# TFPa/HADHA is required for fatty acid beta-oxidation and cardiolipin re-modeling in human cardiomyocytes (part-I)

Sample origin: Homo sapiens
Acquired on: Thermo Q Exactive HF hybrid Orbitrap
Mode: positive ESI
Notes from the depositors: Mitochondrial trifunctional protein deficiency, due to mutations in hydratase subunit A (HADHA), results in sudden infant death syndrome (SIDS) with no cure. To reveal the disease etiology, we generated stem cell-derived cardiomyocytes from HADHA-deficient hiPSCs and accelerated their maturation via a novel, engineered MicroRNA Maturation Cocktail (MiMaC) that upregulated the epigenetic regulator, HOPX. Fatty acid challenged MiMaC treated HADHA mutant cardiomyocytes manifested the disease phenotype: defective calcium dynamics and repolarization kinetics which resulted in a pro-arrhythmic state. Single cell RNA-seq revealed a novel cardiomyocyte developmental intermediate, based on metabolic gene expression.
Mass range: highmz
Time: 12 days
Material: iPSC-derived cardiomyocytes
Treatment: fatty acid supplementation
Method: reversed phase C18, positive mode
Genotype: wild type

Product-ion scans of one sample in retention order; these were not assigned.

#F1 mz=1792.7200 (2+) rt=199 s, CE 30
907.3492 <1000>
908.3522 <566>
909.3552 <77>
100.8122 <36>

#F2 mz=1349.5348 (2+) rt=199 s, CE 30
907.3489 <1000>
908.3521 <446>
909.3550 <56>
100.8120 <35>

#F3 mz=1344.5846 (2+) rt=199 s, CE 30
885.3669 <1000>
119.0855 <683>
886.3700 <415>
767.2886 <256>
91.0542 <234>
689.2421 <215>
807.3203 <190>
649.2109 <169>
571.1639 <101>
768.2919 <85>
377.0545 <73>
808.3238 <65>
690.2455 <61>
729.2736 <60>
83.0491 <48>
650.2142 <42>
611.1947 <41>
120.0887 <39>
98.3697 <35>

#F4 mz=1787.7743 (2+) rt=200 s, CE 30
885.3663 <1000>
119.0853 <882>
886.3691 <609>
91.0541 <333>
767.2880 <285>
689.2416 <256>
807.3196 <208>
649.2104 <198>
768.2912 <135>
571.1637 <119>
808.3227 <107>
690.2449 <99>
377.0543 <92>
729.2730 <70>
120.0885 <69>
650.2139 <68>
887.3716 <67>
83.0490 <63>
611.1949 <50>
495.1322 <37>
572.1669 <35>
98.3695 <34>

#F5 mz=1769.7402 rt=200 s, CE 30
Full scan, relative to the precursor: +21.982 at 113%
119.0856 <1000>
885.3677 <735>
886.3710 <729>
91.0543 <429>
767.2895 <227>
689.2426 <217>
807.3207 <178>
649.2116 <166>
768.2928 <158>
808.3242 <131>
690.2460 <120>
571.1641 <109>
377.0550 <102>
120.0889 <91>
83.0492 <89>
650.2141 <79>
729.2742 <65>
611.1932 <50>
495.1321 <36>
572.1674 <35>
730.2761 <35>
455.1026 <32>

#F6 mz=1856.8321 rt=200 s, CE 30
88.1121 <1000>
89.1152 <43>

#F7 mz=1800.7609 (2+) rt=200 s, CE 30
885.3674 <1000>
886.3709 <514>
119.0856 <408>
767.2893 <197>
91.0543 <158>
807.3207 <153>
689.2423 <151>
649.2118 <120>
930.4241 <88>
768.2927 <81>
887.3737 <72>
571.1638 <67>
808.3262 <62>
690.2453 <57>
931.4293 <53>
729.2748 <45>
377.0551 <41>
650.2136 <38>
98.3698 <36>

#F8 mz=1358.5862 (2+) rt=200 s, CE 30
885.3672 <1000>
119.0856 <457>
886.3708 <417>
767.2889 <233>
689.2427 <179>
807.3209 <172>
649.2112 <139>
91.0543 <134>
768.2899 <78>
571.1649 <68>
808.3240 <66>
930.4246 <62>
690.2487 <49>
377.0544 <48>
887.3777 <43>
729.2733 <41>
98.3698 <37>
83.0492 <33>
650.2158 <32>

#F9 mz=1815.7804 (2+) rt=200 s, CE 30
885.3671 <1000>
886.3712 <860>
119.0855 <519>
767.2886 <202>
689.2414 <191>
930.4241 <180>
931.4293 <178>
807.3204 <170>
91.0542 <156>
768.2919 <135>
649.2114 <134>
808.3250 <106>
690.2471 <93>
571.1657 <83>
650.2132 <58>
377.0540 <46>
611.1956 <44>
729.2712 <43>
74.0966 <43>
120.0890 <37>
83.0491 <35>
98.3697 <31>

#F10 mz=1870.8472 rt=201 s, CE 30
102.1278 <1000>
103.1311 <53>

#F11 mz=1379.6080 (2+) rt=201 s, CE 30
88.1122 <1000>
885.3665 <998>
119.0857 <511>
886.3688 <455>
767.2881 <225>
907.3515 <166>
91.0541 <164>
649.2103 <132>
689.2405 <128>
807.3141 <122>
304.2014 <119>
808.3248 <93>
908.3424 <90>
571.1643 <42>
71.0856 <40>
1348.4768 <33>
377.0540 <32>

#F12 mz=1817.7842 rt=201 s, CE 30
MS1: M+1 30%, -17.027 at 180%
886.3716 <1000>
119.0856 <895>
887.3755 <890>
885.3688 <441>
91.0543 <393>
888.3776 <322>
907.3503 <313>
120.0891 <190>
768.2891 <179>
808.3250 <145>
690.2463 <124>
769.2963 <120>
767.2863 <116>
809.3262 <114>
74.0966 <114>
807.3187 <112>
689.2390 <102>
691.2471 <100>
908.3506 <86>
649.2100 <79>
304.2269 <78>
83.0493 <77>

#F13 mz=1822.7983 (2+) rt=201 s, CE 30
885.3677 <1000>
88.1121 <869>
886.3720 <542>
907.3495 <425>
119.0856 <400>
908.3526 <310>
767.2869 <221>
807.3199 <159>
689.2408 <147>
91.0544 <132>
909.3535 <125>
887.3722 <88>
304.2193 <78>
649.2079 <75>
571.1655 <69>
768.2892 <66>
808.3182 <65>
969.3146 <59>
690.2455 <57>
729.2733 <53>
967.3094 <48>
972.4780 <46>

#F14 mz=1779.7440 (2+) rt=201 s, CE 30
885.3752 <1000>
886.3727 <952>
119.0852 <603>
304.1930 <427>
304.2305 <275>
91.0541 <193>
297.6058 <175>
885.5367 <158>
189.2828 <154>
162.3494 <148>
167.9771 <145>
114.6227 <140>
514.0685 <140>
118.3912 <137>
89.8597 <131>

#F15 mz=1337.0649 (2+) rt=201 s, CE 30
119.0856 <1000>
885.3675 <917>
886.3691 <819>
91.0545 <384>
767.2900 <293>
304.1997 <238>
689.2363 <235>
887.3674 <208>
807.3195 <206>
768.2896 <98>
649.2109 <85>
808.3287 <76>
650.2184 <76>
711.3109 <75>
690.2401 <71>
571.1631 <63>
1178.8910 <62>
70.0098 <59>
729.2692 <53>
378.7729 <51>
258.7666 <50>
610.8287 <50>

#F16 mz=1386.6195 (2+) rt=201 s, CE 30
885.3681 <1000>
102.1278 <875>
886.3701 <342>
119.0857 <283>
807.3176 <203>
304.2204 <134>
91.0542 <131>
85.1013 <113>
649.2065 <110>
767.2892 <109>
689.2406 <98>
907.3396 <84>
713.7776 <42>
986.4886 <31>

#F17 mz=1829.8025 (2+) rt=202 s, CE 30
885.3686 <1000>
102.1278 <754>
886.3705 <512>
907.3503 <339>
119.0854 <319>
908.3508 <219>
767.2955 <180>
807.3125 <125>
649.2086 <117>
85.1011 <99>
91.0541 <97>
689.2392 <95>
304.1976 <72>
808.3165 <51>
909.3489 <47>
710.7847 <43>
887.3698 <40>
986.5025 <38>
2747.8242 <32>

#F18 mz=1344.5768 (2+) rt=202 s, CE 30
885.3674 <1000>
119.0856 <410>
886.3708 <393>
767.2892 <192>
807.3199 <151>
689.2433 <133>
91.0543 <119>
649.2104 <111>
768.2927 <72>
571.1663 <65>
729.2753 <53>
808.3226 <47>
690.2475 <42>
377.0544 <39>
887.3735 <33>
611.1965 <33>
98.3698 <32>
650.2142 <31>
83.0492 <31>

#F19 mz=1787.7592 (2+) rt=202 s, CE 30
885.3676 <1000>
886.3713 <673>
119.0856 <349>
767.2880 <161>
91.0543 <130>
689.2419 <121>
807.3215 <99>
649.2124 <94>
768.2924 <81>
808.3238 <67>
887.3713 <61>
690.2450 <56>
571.1650 <53>
377.0551 <36>
650.2178 <33>
98.3697 <32>
729.2763 <31>
120.0890 <31>

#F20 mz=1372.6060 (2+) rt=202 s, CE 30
885.3713 <1000>
886.3739 <469>
119.0856 <415>
304.2254 <210>
767.2776 <195>
91.0543 <182>
807.3193 <166>
689.2444 <153>
930.4200 <73>
649.2167 <65>
571.1645 <65>
713.7294 <59>
2514.8794 <59>
184.8865 <50>
1969.4711 <48>
74.0969 <47>
377.0528 <46>
102.4449 <45>
74.2707 <45>
122.7026 <43>
336.6612 <42>
115.8556 <41>

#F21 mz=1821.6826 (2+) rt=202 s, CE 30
907.3463 <1000>
908.3530 <458>
304.1909 <157>
965.3045 <150>
909.3523 <65>
710.7773 <61>
966.3118 <59>
885.3660 <58>
2186.1023 <53>
686.4179 <44>
410.8327 <43>
147.1094 <42>
260.7512 <41>
967.2884 <41>
137.6267 <36>
72.3997 <35>

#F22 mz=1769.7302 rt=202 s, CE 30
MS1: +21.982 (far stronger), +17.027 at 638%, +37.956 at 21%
304.1963 <1000>
885.3585 <875>
119.0854 <722>
886.3538 <411>
907.3500 <381>
713.8976 <365>
91.0544 <242>
177.3627 <183>
389.8960 <179>
138.1546 <174>
72.2760 <173>
197.5292 <170>

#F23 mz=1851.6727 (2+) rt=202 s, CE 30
907.3505 <1000>
908.3525 <622>
304.2303 <215>
304.1910 <199>
711.1147 <132>
1014.3309 <123>
1163.1597 <116>
2119.3401 <113>
198.6612 <106>
341.2640 <97>
314.3019 <97>
105.2225 <96>
819.0946 <94>
575.3806 <93>
197.2798 <89>
132.0348 <78>

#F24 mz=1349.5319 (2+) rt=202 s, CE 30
907.3497 <1000>
908.3519 <479>
909.3529 <59>
304.2104 <39>
100.8121 <37>

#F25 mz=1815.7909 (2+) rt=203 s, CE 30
304.2169 <1000>
885.3634 <598>
886.3654 <281>
689.2350 <201>
907.3413 <183>
713.7687 <183>
1439.7698 <157>
303.1655 <147>
957.8871 <142>
1125.9664 <141>
357.7185 <138>
91.5520 <138>
94.0551 <135>
268.7489 <125>
225.1705 <121>

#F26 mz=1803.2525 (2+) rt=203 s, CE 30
907.3601 <1000>
304.2217 <556>
908.3458 <257>
2336.5386 <165>
2987.2993 <156>
270.8744 <139>
125.3786 <138>
201.4527 <136>
87.3388 <135>
669.8116 <135>
300.5871 <132>
76.9958 <128>
1696.5354 <124>
71.8365 <118>
307.8203 <118>
95.4988 <115>
112.0677 <115>
79.9792 <113>
88.0163 <106>

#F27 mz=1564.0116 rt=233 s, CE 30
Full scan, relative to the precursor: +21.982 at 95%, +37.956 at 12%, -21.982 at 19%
457.2328 <1000>
337.2737 <656>
793.5007 <411>
120.9662 <388>
304.2111 <270>
359.2555 <112>
81.0699 <63>
980.6741 <56>
195.0035 <55>
93.0697 <52>
113.6502 <47>
210.6517 <47>
113.3926 <47>

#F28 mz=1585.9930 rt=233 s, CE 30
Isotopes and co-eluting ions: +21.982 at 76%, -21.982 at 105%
815.4808 <1000>
461.2052 <134>
479.2175 <122>
304.2073 <68>
124.9374 <65>
90.6052 <31>

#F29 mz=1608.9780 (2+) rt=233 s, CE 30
815.4806 <1000>
816.4841 <976>
461.2033 <427>
1608.9733 <427>
479.2151 <330>
124.9374 <181>
304.2089 <128>
462.2090 <100>
480.2165 <61>
198.9741 <41>
816.3174 <41>
710.9508 <40>
142.9481 <38>
2122.5886 <33>
176.9917 <31>

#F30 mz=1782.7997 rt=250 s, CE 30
869.3730 <1000>
870.3757 <944>
119.0856 <841>
91.0543 <241>
226.9869 <107>
341.1304 <95>
263.0835 <78>
120.0889 <75>
633.2139 <72>
395.2359 <72>
751.2979 <69>
539.1743 <69>
223.0523 <68>
673.2422 <62>
752.2923 <46>
304.1985 <42>
634.2186 <40>
555.1684 <37>
96.5928 <37>
674.2500 <35>
96.7042 <33>
83.0491 <30>

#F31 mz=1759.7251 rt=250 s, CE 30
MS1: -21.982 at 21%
891.3550 <1000>
892.3580 <978>
415.1432 <46>
99.0350 <36>
99.1465 <34>

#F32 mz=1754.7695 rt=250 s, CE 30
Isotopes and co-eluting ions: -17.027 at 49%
119.0855 <1000>
869.3726 <711>
870.3765 <699>
91.0543 <306>
341.1303 <140>
263.0836 <115>
395.2365 <113>
633.2178 <109>
751.2961 <102>
120.0889 <101>
673.2491 <83>
223.0522 <79>
752.2978 <68>
555.1682 <63>
791.3270 <58>
674.2491 <56>
277.1585 <52>
634.2180 <50>
226.9861 <49>
396.2407 <46>
539.1730 <41>
792.3289 <40>

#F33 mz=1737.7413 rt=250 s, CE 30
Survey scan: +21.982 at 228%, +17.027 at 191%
119.0856 <1000>
870.3760 <529>
869.3727 <529>
91.0543 <444>
226.9868 <151>
263.0831 <97>
120.0890 <93>
341.1300 <80>
223.0520 <65>
395.2368 <60>
751.2960 <60>
83.0492 <56>
673.2444 <53>
539.1755 <52>
633.2186 <49>
752.2986 <42>
92.0576 <31>

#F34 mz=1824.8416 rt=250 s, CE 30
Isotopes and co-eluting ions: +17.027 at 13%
88.1122 <1000>
869.3729 <54>
89.1153 <50>
870.3763 <48>
119.0857 <37>

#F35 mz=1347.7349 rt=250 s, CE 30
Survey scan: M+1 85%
891.3547 <1000>
304.2133 <38>

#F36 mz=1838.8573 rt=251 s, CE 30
102.1278 <1000>
119.0856 <81>
869.3699 <73>
870.3718 <66>
103.1308 <45>
85.1013 <44>

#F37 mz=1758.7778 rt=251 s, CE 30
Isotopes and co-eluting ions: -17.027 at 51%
119.0856 <1000>
871.3792 <544>
870.3760 <419>
91.0543 <402>
872.3813 <386>
120.0889 <376>
869.3758 <120>
873.3893 <99>
304.2062 <84>
341.1292 <80>
92.0574 <80>
752.2925 <80>
263.0828 <77>
223.0513 <76>
753.2943 <74>
634.2217 <73>
395.2365 <63>
396.2397 <63>
635.2231 <60>
674.2455 <60>
226.9859 <58>
264.0872 <54>

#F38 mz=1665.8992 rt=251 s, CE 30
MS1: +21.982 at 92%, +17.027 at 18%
339.2900 <1000>
119.0856 <765>
870.3727 <576>
361.2732 <404>
869.3813 <372>
91.0544 <355>
304.2248 <202>
362.2762 <176>
340.2930 <116>
71.7908 <65>
232.5624 <60>
247.5562 <59>
226.9870 <58>
101.4091 <57>
392.9006 <57>
1154.2434 <57>
772.8295 <53>
708.3008 <53>
116.5897 <53>
93.4411 <52>

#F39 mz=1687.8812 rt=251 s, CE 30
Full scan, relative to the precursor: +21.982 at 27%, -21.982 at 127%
481.2326 <1000>
459.2487 <856>
819.5176 <675>
120.9657 <661>
820.5138 <530>
339.2891 <513>
304.2255 <494>
482.2357 <409>
383.2540 <215>
713.8959 <201>
361.2720 <197>
304.1834 <170>
95.0853 <135>
562.4097 <125>
313.5640 <113>
109.3639 <108>
92.2044 <105>

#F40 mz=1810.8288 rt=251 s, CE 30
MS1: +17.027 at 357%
74.0965 <1000>
869.3686 <506>
870.3795 <429>
119.0855 <418>
304.2271 <98>
304.1910 <79>
91.0542 <67>
226.9856 <66>
341.1316 <61>
1671.3058 <58>
438.9230 <56>
217.2300 <54>
565.5773 <51>
216.2754 <50>
234.5772 <46>
324.0721 <45>
97.8045 <43>

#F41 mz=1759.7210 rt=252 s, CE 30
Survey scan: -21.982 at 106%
891.3544 <1000>
892.3574 <992>
415.1431 <43>
99.0350 <36>
99.1464 <36>

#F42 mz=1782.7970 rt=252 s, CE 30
119.0855 <1000>
870.3759 <914>
869.3727 <904>
91.0543 <335>
226.9868 <134>
263.0835 <107>
341.1300 <106>
633.2167 <91>
120.0890 <91>
539.1748 <85>
395.2369 <83>
751.2929 <78>
673.2477 <75>
223.0519 <70>
752.2967 <60>
634.2186 <51>
791.3256 <46>
555.1707 <45>
277.1585 <44>
674.2498 <42>
83.0490 <42>
540.1805 <34>

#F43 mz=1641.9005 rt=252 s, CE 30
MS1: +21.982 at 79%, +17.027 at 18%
339.2892 <1000>
119.0857 <875>
337.2735 <845>
870.3765 <731>
869.3768 <560>
304.2043 <546>
91.0542 <344>
338.2777 <273>
340.2914 <269>
713.6953 <134>
1595.4109 <85>
1498.0283 <85>
689.6754 <83>
700.8210 <83>
103.6026 <78>
123.1159 <74>
95.0851 <74>
1199.6648 <74>
271.6535 <71>
96.3830 <68>
83.0854 <68>
140.2340 <67>

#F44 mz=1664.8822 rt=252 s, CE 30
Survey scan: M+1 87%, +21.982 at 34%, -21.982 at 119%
457.2322 <1000>
459.2473 <748>
120.9661 <701>
337.2729 <604>
795.5162 <518>
339.2875 <500>
796.5194 <453>
460.2521 <240>
304.2206 <231>
340.2954 <206>
458.2313 <194>
338.2786 <80>
359.2556 <65>
892.3607 <64>
238.5194 <62>
95.0856 <62>
491.8208 <60>
123.9586 <57>
118.1738 <57>
338.7527 <56>
205.3936 <55>
134.2215 <55>

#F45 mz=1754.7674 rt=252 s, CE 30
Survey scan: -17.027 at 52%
119.0855 <1000>
869.3727 <679>
870.3764 <657>
91.0543 <323>
263.0831 <118>
341.1300 <114>
395.2373 <109>
633.2159 <106>
751.2953 <100>
120.0889 <86>
673.2474 <86>
223.0517 <75>
752.2965 <70>
634.2200 <55>
226.9873 <55>
277.1582 <54>
555.1698 <50>
791.3302 <49>
381.1625 <45>
674.2507 <44>
792.3281 <42>
396.2409 <39>

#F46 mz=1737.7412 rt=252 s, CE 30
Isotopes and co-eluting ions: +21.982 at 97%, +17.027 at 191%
119.0856 <1000>
870.3762 <693>
869.3728 <669>
91.0543 <426>
226.9869 <159>
263.0832 <108>
341.1302 <91>
120.0889 <84>
751.2946 <84>
395.2372 <80>
539.1752 <67>
223.0518 <65>
633.2163 <62>
752.2987 <59>
83.0492 <53>
673.2480 <49>
791.3277 <35>
277.1584 <33>
555.1673 <32>
634.2216 <31>
792.3325 <31>
540.1760 <31>

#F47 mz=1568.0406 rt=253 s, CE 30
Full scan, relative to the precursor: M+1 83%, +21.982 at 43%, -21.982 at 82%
457.2320 <1000>
795.5165 <906>
459.2485 <812>
120.9661 <640>
339.2892 <567>
337.2741 <537>
304.2177 <300>
359.2529 <77>
339.3287 <68>
195.0018 <65>
470.3902 <64>
151.8666 <63>
77.6240 <63>
1302.1637 <62>
416.2379 <59>
95.0851 <56>
109.8360 <55>
103.1831 <54>
82.9659 <54>
112.8072 <53>
191.2670 <52>
110.8707 <52>

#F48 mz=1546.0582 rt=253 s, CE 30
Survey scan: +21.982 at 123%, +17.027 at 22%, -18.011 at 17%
339.2894 <1000>
337.2737 <868>
81.0701 <159>
95.0853 <125>
304.1937 <75>
83.0855 <47>
339.2453 <43>
304.2306 <42>
97.1014 <40>
93.0695 <39>
135.1170 <37>
109.1009 <33>

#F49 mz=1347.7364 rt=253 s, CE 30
891.3546 <1000>
99.0349 <36>
415.1440 <31>

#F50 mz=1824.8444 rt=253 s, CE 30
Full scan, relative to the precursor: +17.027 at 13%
88.1121 <1000>
89.1155 <43>
119.0856 <32>

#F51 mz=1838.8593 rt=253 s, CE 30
102.1277 <1000>
869.3732 <88>
870.3741 <81>
119.0858 <45>
304.1939 <41>

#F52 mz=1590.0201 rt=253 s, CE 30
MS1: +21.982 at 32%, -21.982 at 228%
817.4960 <1000>
461.2044 <106>
124.9377 <104>
463.2219 <95>
479.2122 <78>
481.2309 <78>
142.9477 <67>
90.8291 <32>

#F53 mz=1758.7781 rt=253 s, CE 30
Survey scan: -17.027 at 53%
119.0857 <1000>
871.3776 <852>
870.3710 <571>
872.3796 <479>
91.0544 <405>
120.0889 <324>
304.2050 <312>
869.3719 <247>
92.0579 <87>
787.4987 <75>
672.0565 <72>
144.5867 <68>
873.3859 <68>
205.6890 <68>
293.2904 <63>
241.1957 <61>

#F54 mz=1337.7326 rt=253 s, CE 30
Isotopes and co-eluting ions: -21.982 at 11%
892.3542 <1000>
891.3510 <671>
304.2091 <337>
712.7416 <75>
684.5129 <65>
567.2840 <59>
747.6603 <57>
753.8475 <56>
128.9279 <55>
98.1106 <51>
135.0652 <50>

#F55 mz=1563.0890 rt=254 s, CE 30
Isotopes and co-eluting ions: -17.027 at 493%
304.2077 <1000>
817.4904 <409>
710.7353 <312>
339.2912 <268>
246.1859 <264>
786.4257 <245>
155.8935 <238>
146.6893 <231>
321.9708 <223>
1386.0013 <220>
582.0466 <215>
235.6695 <214>
155.0099 <199>
159.7352 <194>
190.2063 <189>
107.9500 <187>

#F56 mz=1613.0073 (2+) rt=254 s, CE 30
817.4964 <1000>
818.4985 <846>
1612.9988 <448>
479.2159 <152>
461.2031 <135>
124.9375 <135>
463.2187 <134>
481.2291 <129>
304.2239 <59>
142.9482 <39>
480.2204 <37>
304.1901 <34>
464.2258 <33>
90.8294 <33>
817.3218 <30>

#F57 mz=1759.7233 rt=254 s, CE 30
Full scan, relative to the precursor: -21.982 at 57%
891.3544 <1000>
892.3578 <922>
304.2207 <105>
99.1469 <31>

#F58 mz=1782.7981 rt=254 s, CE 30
119.0855 <1000>
869.3782 <977>
870.3771 <927>
304.2039 <597>
91.0543 <178>
226.9881 <112>
713.6794 <102>
183.9675 <91>
293.6195 <91>
259.2268 <83>
121.0438 <78>

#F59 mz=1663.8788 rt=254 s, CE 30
304.2143 <1000>
459.2471 <428>
457.2333 <359>
795.5165 <348>
796.5128 <272>
337.2726 <272>
120.9661 <258>
668.6361 <226>
560.3247 <215>
158.4853 <197>
229.5330 <194>
450.3817 <186>
231.9458 <183>
143.4831 <180>
122.2409 <175>
164.4299 <170>

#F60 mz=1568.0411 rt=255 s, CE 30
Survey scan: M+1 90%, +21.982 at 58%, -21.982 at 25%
457.2322 <1000>
795.5129 <916>
459.2480 <895>
339.2890 <563>
337.2741 <527>
120.9661 <509>
304.2018 <199>
359.2554 <70>
710.8232 <52>
248.9138 <40>
113.3578 <40>
104.4417 <40>
97.1010 <36>

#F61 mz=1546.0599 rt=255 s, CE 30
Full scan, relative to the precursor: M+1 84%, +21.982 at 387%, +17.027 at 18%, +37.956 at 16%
337.2726 <1000>
339.2900 <903>
304.1936 <304>
81.0700 <136>
246.2688 <111>
203.3451 <106>
353.8723 <105>
95.0854 <100>
498.2723 <99>
292.8971 <98>
80.5879 <92>
154.2755 <89>
80.3932 <83>

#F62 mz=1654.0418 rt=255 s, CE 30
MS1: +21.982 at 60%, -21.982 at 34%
283.0192 <1000>
457.2328 <521>
795.5087 <469>
881.5106 <444>
337.2733 <389>
459.2493 <382>
304.1964 <358>
120.9662 <289>
339.2886 <156>
713.0510 <128>
359.2522 <81>
621.4792 <81>
87.4523 <78>
218.3772 <76>
740.1043 <75>
97.1015 <73>
131.7615 <70>
75.4060 <67>
182.8707 <66>
95.0862 <66>
82.2116 <65>
98.8019 <64>

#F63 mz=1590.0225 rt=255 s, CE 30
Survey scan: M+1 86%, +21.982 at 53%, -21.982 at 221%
817.4965 <1000>
304.2092 <360>
713.6805 <91>
479.2200 <84>
294.2732 <74>
479.3024 <69>
461.1983 <67>
224.3498 <65>
85.3049 <65>
205.8290 <64>
744.0779 <64>
640.3438 <62>
84.6767 <60>
70.9415 <57>
80.1731 <56>
196.2572 <54>
